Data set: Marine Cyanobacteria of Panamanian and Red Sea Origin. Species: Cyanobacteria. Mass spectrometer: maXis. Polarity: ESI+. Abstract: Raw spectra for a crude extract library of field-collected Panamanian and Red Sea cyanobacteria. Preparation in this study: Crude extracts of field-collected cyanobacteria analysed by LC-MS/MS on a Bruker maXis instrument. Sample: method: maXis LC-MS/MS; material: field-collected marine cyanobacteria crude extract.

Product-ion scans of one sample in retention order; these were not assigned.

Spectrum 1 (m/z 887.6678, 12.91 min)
STRONG (30-100%): 887.6583 | MEDIUM (5-30%): 127.0380; 146.1167; 162.1277; 231.1177; 331.2238; 483.4279; 507.2260; 531.2471; 559.2461; 592.2698; 663.4116; 775.5375; 883.5349; 883.7740; 884.6974; 884.7769; 884.8432; 885.5316; 885.5889; 885.9053 | WEAK (0-5%): 122.0952; 378.1925; 547.2400; 610.2883; 648.4110; 689.6590; 884.6269

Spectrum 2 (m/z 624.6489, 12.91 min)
STRONG (30-100%): 624.6423 | MEDIUM (5-30%): 113.0820; 129.1009; 136.0930; 146.1182; 151.0425; 165.0575; 207.0645; 211.0616; 212.0595; 233.2268; 250.2490; 253.0748; 268.1171; 283.2942; 309.1386; 323.1813; 393.3384; 525.4191; 537.2016; 579.2858; 608.5901; 621.5620; 621.5961; 622.5248; 622.5623; 622.6254; 622.6892

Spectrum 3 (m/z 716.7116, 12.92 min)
STRONG (30-100%): 714.6842; 716.7023 | MEDIUM (5-30%): 137.0925; 147.1291; 177.1637; 184.0979; 206.1194; 236.1329; 292.2022; 308.1532; 404.1938; 460.4075; 497.2762; 500.1953; 515.2302; 538.2081; 597.2777; 613.1627; 656.2646; 682.5410; 697.2966; 712.6793; 713.3383; 713.4738; 713.5261; 713.6099; 713.6899; 714.6046

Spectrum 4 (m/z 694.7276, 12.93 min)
STRONG (30-100%): 458.3822; 460.4001; 692.7074; 694.7217 | MEDIUM (5-30%): 121.1054; 162.1124; 165.1281; 211.0645; 236.1462; 292.2589; 311.2901; 363.1679; 413.3167; 432.3715; 446.3718; 459.3919; 461.4003; 523.2878; 651.5764; 691.0032; 691.4560; 691.5520; 691.5682; 691.6983; 692.4670; 692.5149; 692.5871; 692.9131

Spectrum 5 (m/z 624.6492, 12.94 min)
STRONG (30-100%): 624.6455 | MEDIUM (5-30%): 139.0836; 165.0547; 179.1716; 193.0499; 207.0650; 211.0619; 213.0777; 253.0706; 308.2998; 311.2981; 318.1940; 455.3340; 537.2061; 538.2135; 539.2215; 555.2172; 588.5686; 597.2717; 605.5793; 608.5822; 621.5728; 621.6111; 622.3778; 622.4777; 622.6213

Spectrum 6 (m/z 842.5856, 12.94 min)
STRONG (30-100%): 842.5750 | MEDIUM (5-30%): 118.1201; 122.0976; 146.1191; 228.1912; 272.1609; 300.1590; 318.1707; 319.1757; 328.1556; 346.1646; 364.1748; 450.2200; 610.4033; 670.4370; 671.4240; 730.4485; 782.5520; 783.5655; 784.5580; 839.6206; 839.7682; 840.6135; 840.7458 | WEAK (0-5%): 347.1664; 527.3400; 820.2486; 838.6473

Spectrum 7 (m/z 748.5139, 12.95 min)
STRONG (30-100%): 251.0909; 269.1021; 709.3773; 744.5333; 744.7226; 745.5376; 745.7309; 746.7475; 748.5060 | MEDIUM (5-30%): 122.0965; 205.0867; 216.1015; 216.1377; 223.0927; 233.0819; 244.1342; 252.0945; 403.2092; 575.3582; 632.4192; 635.3812; 684.5131; 687.4789; 688.4824; 710.3832; 711.3784; 746.5439; 746.6356

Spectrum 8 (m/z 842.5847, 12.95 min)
STRONG (30-100%): 842.5744 | MEDIUM (5-30%): 122.0960; 272.1676; 282.1435; 300.1574; 318.1671; 328.1564; 346.1640; 347.1661; 348.1741; 364.1760; 365.1807; 610.3962; 670.4263; 782.5511; 783.5601; 839.7341; 839.7799; 840.7496 | WEAK (0-5%): 210.1230; 254.1567; 283.1493; 284.1666; 559.3043; 587.3496; 781.5878; 838.7571; 840.6220

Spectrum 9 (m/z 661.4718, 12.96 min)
STRONG (30-100%): 661.4648 | MEDIUM (5-30%): 179.0722; 225.0756; 244.1359; 325.0928; 377.1967; 437.2157; 489.3240; 549.3380; 550.3425; 658.4988; 658.6268; 659.4600; 659.6232 | WEAK (0-5%): 159.0836; 181.0848; 187.0858; 197.0831; 204.1268; 269.1067; 308.1480; 410.3106; 419.2028; 438.2126; 601.4413; 616.5757; 644.5660; 659.5146

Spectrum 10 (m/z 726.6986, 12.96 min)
STRONG (30-100%): 251.0920; 308.1526; 722.7528; 723.6389; 723.7489; 724.6051; 724.6708; 724.7398; 726.6915 | MEDIUM (5-30%): 188.0743; 211.0792; 235.1465; 252.0893; 267.8417; 269.1028; 290.1378; 293.1733; 381.2300; 423.2744; 453.3377; 459.3860; 460.3698; 474.3798; 486.3788; 554.3738; 644.4283; 664.4273; 691.4356

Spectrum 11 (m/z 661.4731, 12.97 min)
STRONG (30-100%): 661.4649 | MEDIUM (5-30%): 179.0679; 225.0756; 377.1913; 437.2159; 549.3383; 550.3445; 658.6251; 659.6287 | WEAK (0-5%): 107.0836; 151.0720; 180.0720; 197.0834; 207.0635; 251.0914; 265.0623; 307.0816; 308.1463; 325.0918; 378.1888; 420.2118; 439.2211; 489.3177; 601.4404; 658.4932; 658.5294; 659.4993; 659.5679

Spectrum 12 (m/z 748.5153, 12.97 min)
STRONG (30-100%): 205.0866; 251.0922; 252.0929; 744.5406; 744.7274; 745.5389; 745.7365; 746.5432; 746.7485; 748.5043 | MEDIUM (5-30%): 223.0964; 233.0798; 269.1017; 308.1498; 463.2271; 573.3948; 575.3613; 632.4167; 635.3752; 684.5200; 685.5256; 687.4774; 688.4921; 709.3810; 710.3749; 711.3821; 712.3796; 746.6403

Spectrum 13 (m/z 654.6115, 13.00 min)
STRONG (30-100%): 225.0774; 654.6045 | MEDIUM (5-30%): 144.0974; 151.0749; 161.0570; 179.0697; 197.0791; 207.0667; 236.1523; 262.1027; 300.2941; 337.2041; 355.2102; 428.4303; 432.2438; 434.2408; 446.3565; 460.4062; 467.3362; 468.3353; 544.3597; 545.3644; 546.3777; 579.4579; 635.5349; 651.6577; 651.9897; 652.6693

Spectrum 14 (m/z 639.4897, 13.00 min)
STRONG (30-100%): 179.0698; 207.0655; 225.0768; 467.3370 | MEDIUM (5-30%): 133.0644; 151.0768; 180.0767; 189.0537; 197.0807; 198.0838; 208.0655; 226.0798; 243.0876; 264.1181; 337.2029; 355.2107; 356.2132; 468.3381; 469.3413; 470.3393; 636.6164; 637.6262 | WEAK (0-5%): 125.1353; 164.0207; 190.0589; 282.1339; 637.4937; 637.6473

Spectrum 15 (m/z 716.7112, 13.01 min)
STRONG (30-100%): 713.6837; 714.6898; 716.7084 | MEDIUM (5-30%): 166.1251; 246.1745; 263.0856; 265.1367; 271.1757; 284.2542; 317.1746; 330.8979; 345.1801; 349.2050; 424.3499; 475.3110; 549.2037; 579.4647; 609.2506; 610.2452; 619.5605; 635.2411; 695.3002; 696.3042; 697.3049; 712.6667; 713.5245; 714.5035; 714.6174

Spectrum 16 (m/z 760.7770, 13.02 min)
STRONG (30-100%): 760.7686 | MEDIUM (5-30%): 122.0977; 124.0863; 260.1319; 756.7344; 757.5381; 757.7380; 758.7495 | WEAK (0-5%): 123.0960; 128.1138; 225.0456; 299.0580; 300.1572; 418.2427; 426.2104; 498.3767; 584.3967; 585.3928; 607.4718; 651.4651; 690.6974; 756.5332; 757.0208; 757.6576; 758.2134; 758.5651; 759.2072; 759.2647

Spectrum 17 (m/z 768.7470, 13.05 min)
STRONG (30-100%): 766.7221; 768.7383 | MEDIUM (5-30%): 764.7092; 765.7088 | WEAK (0-5%): 128.1071; 130.1600; 225.0754; 355.2164; 467.3362; 765.5024; 765.6022; 766.5014; 766.8372

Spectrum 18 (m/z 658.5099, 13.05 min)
STRONG (30-100%): 207.0657; 225.0767; 489.3190; 601.4459; 658.5018 | MEDIUM (5-30%): 151.0759; 161.0609; 179.0709; 189.0564; 197.0817; 226.0800; 243.0879; 355.2103; 377.1947; 378.1952; 434.2516; 437.2153; 467.3357; 490.3235; 546.3776; 549.3418; 550.3428; 602.4487; 655.6044; 656.4846; 656.5490; 656.6081 | WEAK (0-5%): 547.3841

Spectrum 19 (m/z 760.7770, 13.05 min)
STRONG (30-100%): 757.5426; 758.7499; 760.7693 | MEDIUM (5-30%): 122.0966; 320.1494; 585.3993; 756.5390; 756.7374; 757.7409; 758.5414 | WEAK (0-5%): 123.0951; 124.0864; 128.1086; 246.1445; 256.1338; 265.1046; 274.1451; 321.1535; 472.2725; 538.3384; 584.3937; 586.4036; 604.4464; 650.4623; 688.6770; 696.5126; 697.5157; 757.0199

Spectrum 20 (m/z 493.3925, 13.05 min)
STRONG (30-100%): 493.3861 | MEDIUM (5-30%): 151.0800; 269.1439; 270.3145; 381.2557; 442.5197; 453.7774

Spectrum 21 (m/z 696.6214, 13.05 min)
STRONG (30-100%): 458.3788; 460.3974; 694.7199; 696.6135 | MEDIUM (5-30%): 105.0679; 162.1124; 318.0555; 342.0368; 344.0606; 362.0662; 446.3827; 459.3851; 460.4805; 461.4033; 462.4045; 474.1924; 692.7011; 693.4783; 693.5569; 693.6492; 693.7105; 694.4611; 694.5678; 694.5854 | WEAK (0-5%): 136.0349; 624.6345; 693.5940; 693.9655

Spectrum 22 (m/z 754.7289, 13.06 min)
STRONG (30-100%): 274.1445; 320.1494; 584.3938; 644.4138; 696.5177; 754.7233 | MEDIUM (5-30%): 118.1223; 228.1366; 246.1478; 256.1343; 292.1533; 302.1378; 303.1415; 317.1728; 321.1560; 472.2687; 585.3949; 586.3983; 645.4174; 697.5186; 698.5245; 710.3879; 711.3804; 712.3902; 750.6818; 751.5332; 751.6889; 752.7068

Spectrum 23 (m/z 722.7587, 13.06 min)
STRONG (30-100%): 720.7375; 722.7529 | MEDIUM (5-30%): 179.0730; 225.0754; 226.0780; 228.0847; 236.1494; 382.2214; 396.2934; 458.3840; 459.3851; 486.4109; 487.4142; 666.5286; 667.5317; 718.7150; 719.4888; 719.5499; 719.7224; 720.4877 | WEAK (0-5%): 95.0892; 237.1489; 422.9932; 456.3824; 486.3711; 488.4079; 512.3656; 720.6201

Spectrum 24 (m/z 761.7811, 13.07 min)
STRONG (30-100%): 758.5455; 758.7516; 759.7521; 761.7734 | MEDIUM (5-30%): 122.0944; 124.0849; 219.1002; 265.1086; 274.1457; 321.1573; 585.3983; 650.4647; 757.5438; 757.7433; 759.5530 | WEAK (0-5%): 134.1512; 236.1487; 275.1484; 288.1176; 320.1440; 346.1698; 587.3809; 604.4688; 645.4408; 651.4838; 697.5203; 698.5227; 701.4835

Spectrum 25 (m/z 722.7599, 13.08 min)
STRONG (30-100%): 719.7194; 720.7360; 722.7527 | MEDIUM (5-30%): 123.1169; 200.0924; 207.0629; 210.0768; 225.0687; 228.0832; 458.3850; 460.4002; 474.3747; 666.5320; 718.7173; 720.6323 | WEAK (0-5%): 139.0872; 182.0789; 288.1425; 442.2791; 486.3831; 596.4005; 644.4169; 645.4307; 650.6574; 667.5443; 718.0516; 718.6586; 719.5062

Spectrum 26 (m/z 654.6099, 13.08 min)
STRONG (30-100%): 225.0770; 546.3752; 654.6038 | MEDIUM (5-30%): 161.0598; 162.1111; 179.0726; 192.1412; 195.1000; 207.0640; 243.0834; 244.0950; 264.1214; 282.1371; 282.2872; 304.1135; 308.2572; 355.2174; 416.2428; 432.2383; 434.2567; 446.3459; 467.3333; 544.3636; 547.3859; 579.4637; 651.6536; 652.6020; 652.6682

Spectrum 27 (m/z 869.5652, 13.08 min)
STRONG (30-100%): 591.2609; 869.5548 | MEDIUM (5-30%): 136.1160; 146.1178; 147.1320; 244.9921; 346.2968; 430.3016; 592.2648; 593.2805; 617.2141; 695.3998; 865.5276; 865.6521; 865.7396; 865.7858; 866.5355; 866.6711; 866.7883; 867.5458; 867.6027; 867.7536; 867.8024; 867.8719 | WEAK (0-5%): 134.0963; 233.1018; 347.1174; 531.2411

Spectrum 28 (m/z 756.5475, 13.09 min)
STRONG (30-100%): 756.5394 | MEDIUM (5-30%): 274.1439; 302.1399; 320.1505; 472.2677; 584.3923; 644.4142; 696.5217; 754.7209 | WEAK (0-5%): 122.0957; 229.1230; 246.1475; 256.1336; 265.1053; 275.1475; 284.1249; 292.1549; 317.1711; 321.1515; 501.3214; 532.2898; 585.3927; 586.3966; 645.4159; 697.5234; 698.5237; 752.7114; 753.7101

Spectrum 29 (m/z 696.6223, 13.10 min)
STRONG (30-100%): 458.3859; 460.3994; 694.7203; 696.6140 | MEDIUM (5-30%): 144.1023; 432.3669; 446.3770; 459.3865; 461.4052; 476.1886; 692.7084; 693.4893; 693.5752; 693.7092; 694.4473 | WEAK (0-5%): 157.1024; 162.1090; 344.0489; 362.0671; 433.3708; 447.3956; 473.3824; 586.3209; 624.6633; 692.4552; 693.5567; 694.3925; 694.6002

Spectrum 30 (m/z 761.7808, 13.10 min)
STRONG (30-100%): 758.5453; 758.7526; 759.7552; 761.7728 | MEDIUM (5-30%): 122.0941; 124.0872; 265.1053; 757.5417; 757.7366; 758.6241; 759.5435 | WEAK (0-5%): 147.1194; 176.1519; 246.1469; 314.2930; 317.1707; 321.1526; 474.3795; 475.3678; 538.3539; 585.4578; 586.4067; 645.4058; 650.4595; 690.6885; 697.5244; 701.5126; 759.6524

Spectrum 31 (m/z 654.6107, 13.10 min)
STRONG (30-100%): 654.6031 | MEDIUM (5-30%): 135.0417; 156.1503; 190.1207; 192.1372; 195.1276; 207.0683; 225.0768; 264.1255; 308.2544; 337.2036; 355.2049; 416.2400; 428.4263; 434.2578; 446.3452; 454.4345; 467.3370; 544.3569; 546.3815; 550.4868; 633.6182; 651.5755; 652.4537; 652.4952; 652.5730; 652.6060; 652.6656

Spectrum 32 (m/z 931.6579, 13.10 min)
STRONG (30-100%): 323.1133; 928.6794; 931.6473 | MEDIUM (5-30%): 259.0952; 277.1061; 287.0950; 305.1022; 306.1001; 372.1790; 501.3130; 627.4139; 699.4794; 868.6636; 870.6248; 870.7977; 872.6194; 927.6444; 927.7827; 928.6017; 929.4129; 929.5762; 929.6868 | WEAK (0-5%): 122.0970; 179.1106; 345.1883; 521.3168; 816.5693; 819.5345

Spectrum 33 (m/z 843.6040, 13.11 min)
STRONG (30-100%): 783.5789; 843.5951 | MEDIUM (5-30%): 109.0870; 122.0941; 146.1173; 160.0783; 288.1661; 291.1227; 300.1621; 301.1433; 305.0956; 347.1664; 407.2873; 566.2894; 567.2937; 600.3291; 650.4815; 672.4648; 722.5400; 729.5224; 782.5596; 784.5814; 839.7734; 840.0459; 840.7625; 841.6807; 841.7502; 841.8406

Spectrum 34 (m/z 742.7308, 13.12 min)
STRONG (30-100%): 740.7080; 742.7231 | MEDIUM (5-30%): 738.6914; 739.6947 | WEAK (0-5%): 105.0697; 575.4301; 740.6304

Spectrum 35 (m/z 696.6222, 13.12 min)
STRONG (30-100%): 458.3872; 460.3983; 693.7101; 694.7262; 696.6146 | MEDIUM (5-30%): 144.1055; 432.3696; 446.3824; 458.1692; 459.3871; 461.4040; 461.4532; 692.7079; 693.4797; 694.4797; 694.6141 | WEAK (0-5%): 165.0873; 312.3079; 366.2809; 440.3808; 462.4244; 489.3628; 624.6356; 678.5970; 688.0275; 693.5822; 694.5533; 694.8158

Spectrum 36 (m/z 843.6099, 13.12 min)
STRONG (30-100%): 346.1609; 841.8438; 843.5999 | MEDIUM (5-30%): 122.0967; 146.1173; 161.1099; 167.0813; 244.1648; 300.1562; 318.1659; 328.1525; 351.1275; 364.1710; 531.2755; 601.4339; 638.6479; 731.4824; 782.5547; 783.5806; 784.5984; 805.5463; 839.8228; 840.5967; 840.6600; 840.7380; 840.7800; 841.6641; 841.7432

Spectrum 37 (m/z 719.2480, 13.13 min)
STRONG (30-100%): 458.3831; 716.7041; 717.7119; 719.2379 | MEDIUM (5-30%): 147.1147; 273.1997; 337.2195; 345.1929; 438.3007; 486.4150; 517.1811; 519.1721; 520.1768; 529.1735; 536.1520; 536.1883; 545.1804; 547.1866; 633.2318; 665.2551; 701.2274; 703.2284; 704.2520; 715.6935; 716.6277; 716.8365; 717.4836; 717.5533

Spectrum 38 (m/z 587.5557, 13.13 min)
STRONG (30-100%): 587.5497 | MEDIUM (5-30%): 105.0730; 137.1345; 146.1129; 451.3734; 460.3855; 470.4940; 584.3368; 584.4276; 584.5291; 584.6094; 585.3992; 585.5075; 585.6179

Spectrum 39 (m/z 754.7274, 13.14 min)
STRONG (30-100%): 146.1178; 320.1489; 754.7212 | MEDIUM (5-30%): 147.1199; 150.1280; 228.1402; 246.1467; 256.1313; 257.1364; 274.1461; 302.1382; 472.2652; 532.2910; 562.4081; 584.3950; 585.3931; 644.4102; 645.4179; 696.5162; 697.5258; 698.5216; 711.3846; 750.6905; 750.7335; 751.0042; 751.2379; 751.7666; 752.7034

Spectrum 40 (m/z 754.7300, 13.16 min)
STRONG (30-100%): 146.1169; 320.1485; 752.7068; 754.7208 | MEDIUM (5-30%): 100.1154; 147.1243; 216.1031; 228.1366; 256.1353; 274.1438; 292.1530; 302.1359; 322.1571; 472.2645; 473.2725; 532.2833; 584.3911; 585.3900; 586.3907; 644.4134; 645.4209; 696.5135; 697.5226; 710.3825; 711.3759; 751.6927; 751.7379 | WEAK (0-5%): 750.6919

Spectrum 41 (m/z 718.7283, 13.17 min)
STRONG (30-100%): 716.7064; 718.7227 | MEDIUM (5-30%): 122.0949; 356.3321; 440.3658; 458.3846; 459.3856; 461.4000; 566.1985; 597.2721; 626.6761; 642.2214; 650.6484; 650.9180; 652.6562; 653.6631; 683.2639; 699.5684; 700.6375; 714.6675; 715.5718; 715.6882; 716.1857; 716.5157; 716.5585

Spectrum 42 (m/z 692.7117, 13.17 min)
STRONG (30-100%): 458.3818; 460.4008; 692.7015 | MEDIUM (5-30%): 111.0230; 162.1131; 200.1319; 233.1505; 432.3727; 459.3818; 461.4060; 492.4374; 518.3988; 569.5039; 605.4131; 688.6656; 689.4507; 689.4671; 689.5240; 689.5839; 689.6698; 690.5082; 690.6892

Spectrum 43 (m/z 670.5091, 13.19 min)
STRONG (30-100%): 558.3785; 670.5052 | MEDIUM (5-30%): 177.0850; 316.1228; 446.2499; 446.3851; 447.2515; 460.3996; 460.4337; 461.3930; 559.3817; 597.4872; 666.6661; 667.5281; 667.5723; 667.6935; 668.5818; 668.6191; 668.6582; 668.7102 | WEAK (0-5%): 206.1486; 334.1279; 429.2427; 558.4931; 558.5490; 561.3788; 631.4734; 668.3915

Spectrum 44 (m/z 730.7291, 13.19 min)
STRONG (30-100%): 728.7036; 730.7214 | MEDIUM (5-30%): 149.0605; 163.1095; 236.1505; 246.1469; 247.1297; 274.1431; 320.1526; 432.2669; 439.9468; 474.3778; 563.2241; 645.4117; 662.6588; 664.6803; 726.6854; 727.6939; 728.5917

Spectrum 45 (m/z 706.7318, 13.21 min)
STRONG (30-100%): 704.7043; 706.7223 | MEDIUM (5-30%): 165.1277; 167.1477; 362.1872; 374.0539; 408.2065; 482.2793; 484.2589; 486.1892; 548.3948; 594.3936; 637.6825; 703.6953

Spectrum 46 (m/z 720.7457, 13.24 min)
STRONG (30-100%): 718.7219; 720.7378 | MEDIUM (5-30%): 163.0712; 406.2549; 458.3832; 459.3782; 460.4062; 663.4365; 710.9398; 717.7131 | WEAK (0-5%): 314.3011; 460.3561; 461.4013; 472.3985; 554.4510; 634.3270; 643.4064; 661.4155; 704.7623; 716.5692; 716.6978; 718.5341; 718.6144

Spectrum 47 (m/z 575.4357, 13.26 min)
STRONG (30-100%): 575.4284 | MEDIUM (5-30%): 351.1771; 463.3019 | WEAK (0-5%): 121.1058; 122.0954; 160.0687; 181.0449; 189.1601; 199.0601; 221.0732; 239.0533; 333.1648; 352.1786; 464.3068; 465.3044; 475.2546; 508.1530; 535.2720; 536.2721; 572.5202; 573.4091

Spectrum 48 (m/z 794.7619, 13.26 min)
STRONG (30-100%): 792.7298; 794.7526 | MEDIUM (5-30%): 146.1176; 791.5432; 791.7789; 792.6218 | WEAK (0-5%): 100.8943; 101.1142; 122.0981; 128.1077; 147.1213; 295.6854; 535.2537; 788.6232; 790.5918; 790.7295; 791.7266; 792.4791; 792.5684

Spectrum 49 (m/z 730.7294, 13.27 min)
STRONG (30-100%): 728.7000; 730.7190 | MEDIUM (5-30%): 122.0977; 163.1090; 454.3365; 662.6608; 727.4852; 727.5697; 727.6935; 728.4791; 728.5732; 728.6136; 728.8156 | WEAK (0-5%): 139.0858; 146.1171; 408.2956; 522.4731; 557.9783; 563.2231; 645.4160; 664.6807; 726.7625; 727.6188

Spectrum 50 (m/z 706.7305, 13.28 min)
STRONG (30-100%): 706.7227 | MEDIUM (5-30%): 704.7075 | WEAK (0-5%): 122.0951; 143.0828; 157.1011; 169.1260; 188.0707; 316.1208; 362.1940; 390.1876; 392.2728; 418.2526; 438.2869; 439.2966; 446.3315; 448.3458; 458.3817; 482.2858; 486.1860; 594.4016; 595.4079; 636.6449; 638.6580; 689.7416; 702.6940; 703.6974; 704.6063; 704.9111

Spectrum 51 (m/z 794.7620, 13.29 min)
STRONG (30-100%): 792.7406; 794.7542 | MEDIUM (5-30%): 146.1188 | WEAK (0-5%): 105.0699; 128.1070; 144.0825; 199.8790; 303.1169; 535.2628; 536.2689; 690.6927; 730.6813; 781.6002; 790.6385; 790.7222; 791.4475; 791.5165; 791.6208; 791.7209; 792.3461; 792.4473; 792.5549; 792.6249; 793.0291; 793.1258; 793.1772
